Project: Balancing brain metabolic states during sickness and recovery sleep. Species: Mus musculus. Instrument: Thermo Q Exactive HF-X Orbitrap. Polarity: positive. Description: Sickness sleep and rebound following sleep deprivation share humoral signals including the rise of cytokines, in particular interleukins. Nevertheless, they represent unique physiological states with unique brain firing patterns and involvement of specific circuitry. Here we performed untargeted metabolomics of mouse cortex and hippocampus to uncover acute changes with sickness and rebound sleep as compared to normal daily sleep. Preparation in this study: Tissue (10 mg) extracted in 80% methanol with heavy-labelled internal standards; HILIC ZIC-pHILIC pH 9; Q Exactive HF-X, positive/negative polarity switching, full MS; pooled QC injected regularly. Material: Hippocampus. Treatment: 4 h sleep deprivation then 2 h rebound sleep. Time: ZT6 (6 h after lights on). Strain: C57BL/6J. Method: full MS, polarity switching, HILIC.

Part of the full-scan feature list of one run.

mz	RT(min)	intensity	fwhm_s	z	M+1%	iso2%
133.064	1.45	2.0e6	8	-	-	-
396.310	1.45	1.7e6	11	-	-	-
84.509	1.45	1.6e6	11	-	-	-
268.271	1.45	1.3e6	16	-	-	-
435.246	1.45	1.1e6	21	-	-	-
781.556	1.45	9.6e5	8	-	-	-
590.426	1.45	9.3e5	11	-	-	-
380.336	1.45	8.4e5	9	-	-	-
804.552	1.45	8.3e5	12	-	-	-
546.399	1.45	7.9e5	13	-	-	-
403.341	1.45	7.0e5	8	-	-	-
593.943	1.45	6.2e5	6	-	-	-
355.284	1.46	6.4e6	17	1	23	-
832.584	1.46	5.3e6	12	1	48	-
342.308	1.46	4.7e6	17	-	-	-
379.284	1.46	3.8e6	13	1	27	-
338.341	1.46	2.7e6	18	1	26	-
381.201	1.46	2.7e6	12	-	-	-
381.297	1.46	2.6e6	20	-	-	-
204.105	1.46	1.8e6	8	-	-	-
357.299	1.46	1.7e6	12	-	-	-
348.310	1.46	1.6e6	16	-	-	-
468.389	1.46	1.6e6	9	-	-	-
643.605	1.46	1.2e6	17	-	-	-
556.441	1.46	1.1e6	10	-	-	-
714.604	1.46	9.1e5	21	-	-	-
634.452	1.46	8.1e5	10	-	-	-
430.389	1.46	7.6e5	9	-	-	-
452.394	1.46	7.6e5	10	-	-	-
89.617	1.46	5.9e5	8	-	-	-
441.338	1.46	5.7e5	6	-	-	-
185.154	1.46	4.3e5	10	-	-	-
284.282	1.48	4.5e6	9	-	-	-
284.273	1.48	2.1e6	8	-	-	-
298.310	1.48	2.0e6	13	-	-	-
284.311	1.48	2.0e6	20	-	-	-
163.075	1.48	1.6e6	12	-	-	-
746.605	1.48	1.6e6	9	-	-	-
103.054	1.48	1.5e6	12	-	-	-
432.165	1.48	1.3e6	13	-	-	-
287.236	1.48	1.2e6	11	-	-	-
444.440	1.48	1.1e6	11	-	-	-
108.089	1.48	1.0e6	10	-	-	-
424.362	1.48	1.0e6	11	-	-	-
830.568	1.48	7.9e5	8	-	-	-
576.410	1.48	7.6e5	10	-	-	-
119.096	1.48	6.8e5	16	-	-	-
756.552	1.48	6.7e5	8	-	-	-
297.082	1.48	6.5e5	9	-	-	-
161.096	1.48	5.8e5	13	-	-	-
84.620	1.48	5.8e5	12	-	-	-
203.106	1.48	5.7e5	9	-	-	-
397.200	1.50	4.1e6	13	1	28	-
71.323	1.50	2.9e6	18	-	-	-
390.321	1.50	2.4e6	12	-	-	-
345.274	1.50	2.1e6	12	-	-	-
706.537	1.50	1.9e6	11	-	-	-
780.552	1.50	1.8e6	10	-	-	-
570.282	1.50	1.1e6	12	-	-	-
223.063	1.50	1.1e6	17	-	-	-
453.259	1.50	1.1e6	13	-	-	-
129.054	1.50	1.0e6	17	-	-	-
227.200	1.50	1.0e6	13	-	-	-
440.211	1.50	9.1e5	12	-	-	-
798.531	1.50	8.6e5	17	-	-	-
115.054	1.50	8.5e5	17	-	-	-
86.950	1.50	8.4e5	17	-	-	-
384.772	1.50	8.3e5	10	-	-	-
314.276	1.50	7.2e5	8	-	-	-
103.801	1.52	5.3e6	13	-	-	-
784.576	1.52	5.2e6	12	1	40	-
312.326	1.52	5.2e6	17	1	22	-
103.802	1.52	4.4e6	13	-	-	-
295.117	1.52	4.1e6	13	1	18	-
789.619	1.52	3.9e6	19	1	33	-
105.070	1.52	3.5e6	14	-	-	-
441.207	1.52	2.6e6	13	1	37	-
734.604	1.52	2.6e6	11	1	34	-
108.058	1.52	2.4e6	14	-	-	-
270.243	1.52	2.3e6	12	-	-	-
285.288	1.52	2.2e6	18	-	-	-
108.059	1.52	2.1e6	13	-	-	-
763.593	1.52	2.1e6	18	-	-	-
387.180	1.52	2.1e6	10	-	-	-
299.258	1.52	2.1e6	10	-	-	-
387.193	1.52	2.1e6	12	-	-	-
846.441	1.52	2.0e6	10	1	73	-
541.557	1.52	1.8e6	11	-	-	-
566.569	1.52	1.7e6	18	-	-	-
263.127	1.52	1.6e6	13	-	-	-
373.294	1.52	1.6e6	13	-	-	-
698.498	1.52	1.5e6	14	-	-	-
104.052	1.52	1.4e6	13	-	-	-
141.894	1.52	1.4e6	14	-	-	-
242.248	1.52	1.3e6	10	-	-	-
285.693	1.52	1.2e6	8	-	-	-
512.415	1.52	1.2e6	12	-	-	-
141.895	1.52	1.2e6	16	-	-	-
595.613	1.52	1.1e6	13	-	-	-
263.237	1.52	1.1e6	18	-	-	-
111.044	1.52	1.1e6	20	-	-	-
473.264	1.52	8.9e5	20	-	-	-
190.144	1.52	8.6e5	20	-	-	-
375.310	1.52	8.2e5	14	-	-	-
125.096	1.52	8.1e5	20	-	-	-
108.309	1.52	7.7e5	14	-	-	-
84.619	1.52	7.4e5	13	-	-	-
331.186	1.52	7.4e5	6	-	-	-
85.126	1.52	7.2e5	8	-	-	-
108.310	1.52	7.1e5	11	-	-	-
132.081	1.52	7.0e5	13	-	-	-
420.310	1.52	6.1e5	10	-	-	-
81.329	1.52	5.5e5	19	-	-	-
267.122	1.52	5.5e5	11	-	-	-
131.085	1.52	5.1e5	17	-	-	-
301.321	1.54	5.8e6	20	1	23	-
296.258	1.54	3.6e6	19	1	20	-
243.183	1.54	3.6e6	9	2	34	-
118.065	1.54	2.9e6	17	-	-	-
565.566	1.54	2.3e6	18	-	-	-
71.324	1.54	2.3e6	20	-	-	-
312.253	1.54	1.9e6	14	-	-	-
458.234	1.54	1.6e6	16	-	-	-
117.070	1.54	1.5e6	19	-	-	-
104.053	1.54	1.2e6	13	-	-	-
123.117	1.54	1.2e6	26	-	-	-
344.221	1.54	1.1e6	11	-	-	-
276.232	1.54	1.1e6	12	-	-	-
299.148	1.54	1.0e6	13	-	-	-
221.117	1.54	1.0e6	16	-	-	-
149.060	1.54	9.7e5	26	-	-	-
553.566	1.54	9.7e5	18	-	-	-
854.568	1.54	8.9e5	16	-	-	-
145.101	1.54	8.0e5	18	-	-	-
95.049	1.54	7.1e5	22	-	-	-
190.146	1.54	7.0e5	19	-	-	-
403.283	1.54	6.3e5	10	-	-	-
111.117	1.54	6.0e5	11	-	-	-
142.145	1.54	6.0e5	14	-	-	-
142.146	1.54	5.9e5	7	-	-	-
153.127	1.54	5.7e5	10	-	-	-
151.096	1.54	5.6e5	8	-	-	-
245.186	1.54	5.4e5	16	-	-	-
458.347	1.54	4.8e5	11	-	-	-
297.290	1.56	3.9e6	18	-	-	-
284.309	1.56	3.7e6	7	-	-	-
300.289	1.56	2.8e6	16	1	26	-
104.062	1.56	1.5e6	13	-	-	-
242.211	1.56	1.4e6	11	-	-	-
265.252	1.56	1.4e6	12	-	-	-
316.212	1.56	1.2e6	6	-	-	-
282.906	1.56	1.2e6	13	-	-	-
404.206	1.56	1.0e6	18	-	-	-
83.049	1.56	9.5e5	11	-	-	-
746.567	1.56	9.3e5	20	-	-	-
119.075	1.56	9.2e5	11	-	-	-
401.341	1.56	9.1e5	10	-	-	-
536.211	1.56	7.6e5	8	-	-	-
72.044	1.56	6.4e5	19	-	-	-
460.268	1.56	5.8e5	11	-	-	-
729.590	1.58	5.8e6	16	1	46	-
270.279	1.58	4.5e6	18	1	22	-
267.268	1.58	4.2e6	17	-	-	-
250.180	1.58	4.1e6	10	1	18	-
642.602	1.58	3.3e6	16	-	-	-
228.232	1.58	3.2e6	12	-	-	-
313.273	1.58	3.2e6	16	-	-	-
244.191	1.58	3.1e6	9	-	-	-
226.180	1.58	3.0e6	10	-	-	-
260.186	1.58	2.8e6	15	-	-	-
136.084	1.58	2.6e6	13	-	-	-
95.085	1.58	2.5e6	25	-	-	-
331.284	1.58	1.9e6	16	-	-	-
415.189	1.58	1.7e6	11	-	-	-
72.043	1.58	1.6e6	18	-	-	-
415.146	1.58	1.5e6	9	-	-	-
511.519	1.58	1.4e6	10	-	-	-
518.274	1.58	1.4e6	11	-	-	-
211.169	1.58	1.4e6	9	-	-	-
570.591	1.58	1.3e6	17	-	-	-
361.273	1.58	1.2e6	20	-	-	-
285.284	1.58	1.1e6	9	-	-	-
340.357	1.58	1.1e6	9	-	-	-
253.252	1.58	1.1e6	16	-	-	-
323.305	1.58	9.4e5	11	-	-	-
249.257	1.58	9.2e5	11	-	-	-
279.232	1.58	7.9e5	23	-	-	-
93.070	1.58	6.9e5	15	-	-	-
382.300	1.58	6.8e5	14	-	-	-
133.065	1.59	2.5e6	12	-	-	-
285.258	1.59	1.5e6	17	-	-	-
316.284	1.59	1.4e6	12	-	-	-
285.693	1.59	1.2e6	6	-	-	-
81.070	1.59	1.1e6	23	-	-	-
280.263	1.59	1.0e6	25	-	-	-
153.091	1.59	9.8e5	20	-	-	-
608.391	1.59	8.7e5	13	-	-	-
484.230	1.59	8.6e5	9	-	-	-
417.336	1.59	7.2e5	10	-	-	-
441.337	1.59	7.0e5	10	-	-	-
